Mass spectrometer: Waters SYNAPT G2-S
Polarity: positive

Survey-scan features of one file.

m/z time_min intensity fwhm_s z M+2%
456.330 6.88 5.6e3 21 1 -
687.308 6.88 2.2e3 21 - -
215.141 6.88 1.9e3 38 - -
468.251 6.88 1.8e3 12 - -
633.253 6.96 8.5e3 21 1 -
143.073 6.96 6.8e3 16 - -
132.081 6.96 6.1e3 16 1 -
142.065 6.96 5.8e3 16 - -
117.058 6.96 2.5e3 21 - -
330.201 6.96 1.4e3 21 - -
337.209 7.02 9.6e3 12 - -
413.303 7.02 7.8e3 21 - -
638.192 7.02 6.0e3 26 1 45
826.393 7.02 1.4e3 21 - -
222.170 7.02 1.2e3 16 - -
556.247 7.02 9.8e2 29 - -
332.206 7.08 9.9e3 16 - -
612.366 7.08 9.4e3 16 1 -
322.081 7.08 8.3e3 12 - -
344.103 7.08 6.3e3 16 - -
634.348 7.08 6.0e3 21 - -
361.061 7.08 4.2e3 25 - -
317.092 7.08 4.0e3 21 - -
174.124 7.08 3.5e3 17 - -
212.978 7.08 2.9e3 12 - -
647.391 7.08 2.6e3 33 - -
233.114 7.08 2.5e3 17 - -
844.516 7.08 2.5e3 21 - -
271.060 7.08 2.4e3 38 - -
112.112 7.08 2.3e3 29 - -
251.009 7.08 1.8e3 26 - -
621.285 7.08 1.5e3 26 - -
780.548 7.08 1.0e3 26 - -
534.294 7.16 1.0e4 25 - -
226.069 7.16 9.9e3 14 - -
268.163 7.16 7.6e3 21 - -
249.135 7.16 6.1e3 21 - -
228.171 7.16 4.9e3 17 - -
558.295 7.16 4.6e3 17 - -
239.114 7.16 4.3e3 17 - -
